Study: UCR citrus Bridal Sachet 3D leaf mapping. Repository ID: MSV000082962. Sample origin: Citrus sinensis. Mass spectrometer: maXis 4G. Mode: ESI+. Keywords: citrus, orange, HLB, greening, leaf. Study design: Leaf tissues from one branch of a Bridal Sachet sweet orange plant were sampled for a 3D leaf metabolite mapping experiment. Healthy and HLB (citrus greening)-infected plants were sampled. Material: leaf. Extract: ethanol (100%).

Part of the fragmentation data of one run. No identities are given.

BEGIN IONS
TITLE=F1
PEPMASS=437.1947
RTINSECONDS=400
437.198 100
344.091 93
343.076 75
327.049 22
312.068 17
327.083 17
419.284 17
268.079 16
299.052 16
211.075 13
END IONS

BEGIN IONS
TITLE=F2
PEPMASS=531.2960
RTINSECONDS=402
531.296 100
85.024 20
121.065 16
280.119 14
303.245 14
529.339 12
277.109 12
287.189 12
411.238 11
326.707 11
END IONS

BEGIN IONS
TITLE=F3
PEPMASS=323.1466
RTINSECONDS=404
323.147 100
177.127 58
147.059 9
173.131 9
303.236 9
321.145 8
85.062 8
178.127 8
277.959 7
161.133 7
END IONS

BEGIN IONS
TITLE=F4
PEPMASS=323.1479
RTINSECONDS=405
323.147 100
177.127 34
147.053 13
321.217 12
263.180 9
177.165 8
153.041 7
159.122 7
239.159 6
146.967 5
END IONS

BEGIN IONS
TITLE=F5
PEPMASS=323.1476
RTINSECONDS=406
323.148 100
177.129 12
95.130 10
153.133 10
81.060 9
303.113 8
171.955 8
166.166 7
148.903 7
277.107 7
END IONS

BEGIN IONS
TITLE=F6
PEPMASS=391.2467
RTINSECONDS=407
391.243 100
389.129 14
147.111 8
348.170 7
277.124 6
248.935 5
291.139 5
359.198 5
389.196 4
328.092 4
END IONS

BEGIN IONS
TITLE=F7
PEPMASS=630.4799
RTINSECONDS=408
630.483 100
175.132 33
333.183 33
291.220 33
351.192 28
221.138 27
191.136 24
234.179 23
613.475 22
319.184 21
END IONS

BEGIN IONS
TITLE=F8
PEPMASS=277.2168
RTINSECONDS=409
277.218 100
135.115 41
121.098 25
93.066 13
95.082 12
149.132 11
109.098 11
119.084 10
107.081 9
79.045 9
END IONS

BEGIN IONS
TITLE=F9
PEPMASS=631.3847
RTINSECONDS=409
631.385 100
351.189 83
339.191 39
333.177 35
352.186 26
315.163 25
334.182 19
628.392 17
175.140 16
387.204 10
END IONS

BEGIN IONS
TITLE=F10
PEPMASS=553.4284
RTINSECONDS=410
553.425 100
317.206 8
517.405 8
369.281 7
341.249 7
121.097 7
173.132 7
133.101 6
535.419 6
331.263 6
END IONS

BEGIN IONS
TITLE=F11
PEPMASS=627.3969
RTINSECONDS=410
351.184 100
333.176 100
625.387 33
627.397 31
609.390 28
315.163 20
334.203 16
610.384 16
352.189 15
625.273 11
END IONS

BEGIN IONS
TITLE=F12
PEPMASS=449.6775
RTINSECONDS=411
449.678 100
130.047 54
84.040 35
441.167 23
273.104 21
252.098 16
243.059 14
440.661 12
312.119 11
418.666 11
END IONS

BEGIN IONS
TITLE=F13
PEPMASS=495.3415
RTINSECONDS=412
493.317 100
177.109 32
133.087 31
89.055 28
221.140 22
345.739 21
437.239 20
210.114 19
293.206 17
300.192 17
END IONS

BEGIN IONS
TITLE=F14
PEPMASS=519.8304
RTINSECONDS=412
221.137 100
89.055 90
177.111 76
133.084 67
508.839 52
232.130 43
481.266 40
199.125 39
155.100 37
415.247 33
END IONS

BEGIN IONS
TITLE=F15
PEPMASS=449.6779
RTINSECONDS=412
449.677 100
130.047 59
84.040 22
441.159 13
412.161 11
76.035 10
441.671 9
419.670 7
412.662 7
177.032 7
END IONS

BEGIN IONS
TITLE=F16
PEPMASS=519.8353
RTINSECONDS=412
133.086 100
89.056 96
221.141 77
348.227 68
511.833 61
481.261 50
276.154 49
508.838 45
175.096 44
155.098 43
END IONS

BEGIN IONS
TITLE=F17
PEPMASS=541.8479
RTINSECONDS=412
89.058 100
133.083 74
177.112 48
541.850 41
533.848 34
254.141 33
327.208 28
533.332 26
199.092 25
173.093 23
END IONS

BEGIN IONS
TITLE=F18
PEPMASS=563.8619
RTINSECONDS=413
221.139 100
133.085 98
563.856 61
276.155 41
89.056 37
177.116 33
555.871 30
175.100 29
303.232 27
147.080 26
END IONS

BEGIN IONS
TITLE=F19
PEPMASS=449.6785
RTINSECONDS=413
449.678 100
130.049 70
441.166 20
84.041 17
412.158 13
441.661 10
243.044 7
252.100 6
418.667 6
177.033 6
END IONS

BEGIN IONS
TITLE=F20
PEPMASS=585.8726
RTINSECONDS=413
221.117 100
221.140 98
276.157 96
449.682 94
298.165 88
133.083 87
163.111 85
89.053 79
476.295 76
583.394 70
END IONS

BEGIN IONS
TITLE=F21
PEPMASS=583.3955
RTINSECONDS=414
581.370 100
574.896 24
133.084 23
371.232 16
545.767 15
274.178 14
575.337 12
397.204 11
260.088 11
300.230 11
END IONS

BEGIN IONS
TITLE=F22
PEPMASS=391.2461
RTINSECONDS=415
391.245 100
389.106 13
353.180 12
329.077 10
383.180 9
314.199 9
389.141 8
303.163 7
313.051 7
285.103 7
END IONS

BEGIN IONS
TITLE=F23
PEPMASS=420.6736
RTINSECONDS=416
420.671 100
130.046 74
84.040 36
412.164 30
383.151 26
289.047 24
243.046 21
177.033 20
253.109 18
419.137 15
END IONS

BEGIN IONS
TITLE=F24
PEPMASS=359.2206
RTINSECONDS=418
359.217 100
357.193 16
197.062 14
278.188 14
174.142 12
320.157 12
185.122 11
307.176 11
149.091 11
137.060 10
END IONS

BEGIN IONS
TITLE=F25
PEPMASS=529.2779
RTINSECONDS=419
529.279 100
331.265 22
249.107 21
527.299 16
415.495 14
405.292 13
237.148 13
475.169 12
289.226 11
228.117 11
END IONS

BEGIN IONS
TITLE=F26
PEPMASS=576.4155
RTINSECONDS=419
576.412 100
559.385 36
560.375 26
509.334 25
516.376 20
107.084 18
188.116 18
337.259 18
469.235 18
227.128 17
END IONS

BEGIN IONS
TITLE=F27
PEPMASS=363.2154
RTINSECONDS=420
363.213 100
361.231 33
247.164 9
361.149 9
302.068 8
353.685 7
208.116 7
257.019 7
276.125 7
352.893 6
END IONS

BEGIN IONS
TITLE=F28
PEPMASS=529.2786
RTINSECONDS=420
529.280 100
191.088 38
305.137 34
133.084 29
165.051 21
515.357 20
403.233 19
365.163 18
165.022 17
121.072 16
END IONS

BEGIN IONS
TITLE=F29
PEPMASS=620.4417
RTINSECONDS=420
620.444 100
617.378 65
618.372 57
603.404 39
133.102 18
604.416 18
420.845 16
204.971 14
355.101 14
150.094 14
END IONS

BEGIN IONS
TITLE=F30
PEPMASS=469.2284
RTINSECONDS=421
460.225 100
460.725 61
461.226 45
469.229 34
299.122 24
322.116 21
205.118 10
281.183 10
331.125 9
229.148 9
END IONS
